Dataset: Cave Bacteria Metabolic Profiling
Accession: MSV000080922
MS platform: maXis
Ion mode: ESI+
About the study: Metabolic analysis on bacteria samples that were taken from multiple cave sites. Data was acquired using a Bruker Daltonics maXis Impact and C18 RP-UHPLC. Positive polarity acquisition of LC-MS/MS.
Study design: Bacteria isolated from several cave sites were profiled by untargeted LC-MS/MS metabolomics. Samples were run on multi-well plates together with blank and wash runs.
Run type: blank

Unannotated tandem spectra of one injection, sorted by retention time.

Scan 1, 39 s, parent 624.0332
m/z|Abundance
331.9545|4
393.9676|4
455.9867|4
475.9947|4
477.9886|7
540.0056|17
541.0045|4
558.0159|7
622.0295|100
624.0309|5

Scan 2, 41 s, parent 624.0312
m/z|Abundance
393.9709|3
475.9929|4
477.9906|6
540.0064|16
558.0171|5
622.0284|100

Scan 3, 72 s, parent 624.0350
m/z|Abundance
393.9690|4
413.9767|4
455.9868|4
475.9930|4
477.9901|5
540.0063|14
558.0164|4
622.0289|100

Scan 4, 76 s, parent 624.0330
m/z|Abundance
393.9703|4
413.9785|3
415.9741|3
455.9890|4
475.9929|4
477.9897|5
540.0071|14
558.0163|6
622.0298|100
624.0352|3

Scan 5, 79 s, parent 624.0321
m/z|Abundance
331.9532|5
351.9583|3
393.9699|3
455.9858|4
475.9916|6
477.9894|8
540.0043|15
558.0150|6
622.0289|100
624.0352|3

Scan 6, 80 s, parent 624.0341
m/z|Abundance
393.9697|3
475.9960|3
477.9886|6
540.0046|13
558.0158|6
622.0292|100

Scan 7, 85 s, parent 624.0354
m/z|Abundance
393.9705|4
475.9915|5
477.9874|8
540.0073|14
558.0186|4
622.0293|100

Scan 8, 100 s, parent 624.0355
m/z|Abundance
393.9711|4
455.9876|3
477.9894|4
540.0060|13
558.0167|6
622.0300|100
624.0322|3

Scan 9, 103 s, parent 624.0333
m/z|Abundance
289.9403|3
331.9532|3
393.9691|5
455.9855|3
475.9941|4
477.9889|7
540.0060|16
541.0068|3
558.0137|5
622.0294|100

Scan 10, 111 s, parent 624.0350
m/z|Abundance
331.9531|4
393.9706|6
413.9787|4
455.9885|4
475.9919|5
477.9883|6
540.0061|13
558.0144|8
622.0283|100
624.0275|4

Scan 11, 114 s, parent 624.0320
m/z|Abundance
351.9610|3
393.9685|3
455.9859|3
475.9918|4
477.9868|7
540.0051|15
558.0173|6
622.0296|100

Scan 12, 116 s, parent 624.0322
m/z|Abundance
413.9781|3
455.9874|3
475.9937|4
477.9870|8
540.0054|14
558.0162|6
622.0283|100
624.0317|4

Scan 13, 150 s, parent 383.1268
m/z|Abundance
95.0879|28
97.0992|57
109.0998|27
119.0872|32
121.0284|100
129.0492|58
133.1025|55
195.0623|33
213.0538|54
214.2532|31
219.0625|27
233.0996|28
289.0845|87
290.1775|29
338.3400|39
341.2200|39
359.2511|72
363.3127|32

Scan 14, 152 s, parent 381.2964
m/z|Abundance
127.0310|52
129.0711|52
140.1432|46
158.0724|46
161.1007|49
175.0985|48
177.1266|51
179.0606|54
191.1051|55
207.0804|51
209.0502|100
214.2525|76
227.1858|46
237.1437|53
273.1425|46
317.2074|48
326.1700|56
379.3129|77

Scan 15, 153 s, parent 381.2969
m/z|Abundance
60.0359|65
107.0870|55
111.0372|52
127.0349|100
137.1326|83
145.0542|71
185.0941|55
189.1646|52
191.1051|64
207.1691|62
219.1949|53
267.0923|57
287.1988|55
289.2201|52
295.1628|50
341.2751|55
365.3294|51
379.2738|88

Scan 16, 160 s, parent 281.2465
m/z|Abundance
98.0658|7
109.1013|8
116.1081|7
121.0280|12
130.1277|7
133.0990|7
143.0784|7
149.0231|100
149.1297|10
150.0274|24
151.0269|16
151.1471|7
157.1015|6
167.9150|7
176.1425|7
192.1835|7
199.1119|9
213.1335|13

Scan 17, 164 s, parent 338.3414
m/z|Abundance
56.9260|40
99.0071|48
109.0686|46
109.1004|94
110.1049|37
121.0993|42
134.0951|100
135.1162|59
155.0900|38
161.0945|36
165.1677|37
199.9648|36
243.0912|48
256.2616|59
261.1835|44
267.2643|40
303.3063|98
338.3441|79

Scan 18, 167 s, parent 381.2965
m/z|Abundance
111.0345|25
121.0256|20
127.0295|47
129.0493|35
145.0425|25
149.1329|30
209.0451|57
210.0470|26
214.2573|25
273.1357|18
289.7676|22
331.1788|21
338.3396|27
363.3145|21
365.2969|27
379.2472|23
379.2949|28
381.2994|100

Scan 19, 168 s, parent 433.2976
m/z|Abundance
164.9845|23
179.0001|51
180.9815|16
181.9780|23
194.9968|29
196.9736|19
197.0100|22
198.9874|19
210.9885|31
213.0084|26
214.9867|16
229.0023|32
251.0470|100
252.0489|16
267.0930|19
311.2970|15
351.2010|17
433.3017|26

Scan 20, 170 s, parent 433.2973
m/z|Abundance
153.0694|21
164.9842|57
166.9839|20
179.0009|55
180.9805|48
181.0021|24
182.9986|20
194.9964|57
197.0116|72
198.0107|20
210.9926|26
213.0072|38
229.0005|54
230.0023|25
230.9971|20
251.0469|100
393.3008|26
433.2995|30

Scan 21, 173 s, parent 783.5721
m/z|Abundance
143.1070|4
301.1428|7
351.2503|6
391.2091|3
391.2790|7
392.3263|3
393.2973|100
393.3567|5
394.2990|17
395.2361|4
395.3087|4
413.2651|59
414.2688|18
415.2722|4
422.3242|3
455.3102|3

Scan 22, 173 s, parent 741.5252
m/z|Abundance
133.0856|5
189.0175|4
301.1386|13
302.1471|3
305.2484|4
349.2300|6
349.2701|9
351.1609|3
351.2502|31
352.2536|6
353.2148|3
395.2444|3
413.2657|100
414.2680|40
415.2735|6

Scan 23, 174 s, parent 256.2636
m/z|Abundance
95.0928|12
128.0838|10
131.0842|10
135.1040|11
141.1071|11
145.0971|10
151.1117|10
153.1602|11
157.0692|11
157.1029|10
172.1659|10
174.0699|11
176.1083|10
183.1115|12
186.1820|21
201.2099|11
202.1019|12
256.2626|100

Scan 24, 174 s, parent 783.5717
m/z|Abundance
301.1416|12
302.1438|3
391.2810|7
391.3183|5
392.2807|4
393.2971|100
394.2997|30
395.2395|3
395.3049|7
413.2649|57
414.2688|20
415.2687|4
455.3062|3

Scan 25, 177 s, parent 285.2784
m/z|Abundance
93.0666|60
95.0845|52
107.0850|80
115.0547|60
121.1014|84
123.1174|55
131.0841|50
133.1015|60
135.0804|80
147.0817|69
147.1178|95
173.1311|87
185.1313|67
189.1618|50
197.1362|69
199.1498|58
245.1847|51
269.2242|100

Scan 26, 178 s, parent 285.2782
m/z|Abundance
109.1010|97
117.0697|55
119.0834|81
121.0657|55
121.1006|67
123.0788|57
143.0837|62
147.0786|67
149.0934|54
149.1319|54
159.1190|79
161.0967|56
163.1124|69
165.1265|55
189.1260|100
197.1324|54
199.1503|61
283.2088|81

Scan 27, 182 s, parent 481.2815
m/z|Abundance
184.1674|7
199.9572|7
227.1587|8
238.1425|8
283.2769|7
295.2445|9
341.2308|7
349.0521|9
349.2524|8
357.1987|8
404.8137|7
416.3975|7
425.4878|8
430.3068|7
437.3575|11
441.1361|7
479.3424|7
481.2816|100

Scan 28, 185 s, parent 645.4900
m/z|Abundance
131.0319|4
145.0589|3
146.0950|4
177.0911|3
252.9771|5
321.2415|4
327.2263|4
332.2326|4
340.2381|3
351.2512|5
352.2646|3
361.3320|4
379.2974|4
385.2630|4
426.2962|4
571.4191|3
643.4849|4
645.4910|100

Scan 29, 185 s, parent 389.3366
m/z|Abundance
89.0831|14
147.1179|12
149.0226|100
150.0285|13
152.1485|11
167.0344|12
167.0560|15
197.0977|16
205.1882|13
207.2148|15
255.2300|11
291.1399|12
293.1547|13
344.3445|15
346.2726|12
361.1808|12
387.2555|12
389.3397|28

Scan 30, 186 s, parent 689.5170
m/z|Abundance
305.2465|25
306.2465|8
321.2361|12
349.2374|9
349.2623|8
351.2505|72
351.2944|9
352.2526|10
353.2609|10
354.3719|9
360.3318|13
377.2986|8
413.2669|9
419.2542|8
687.4466|8
687.4902|16
687.5423|9
689.5128|100
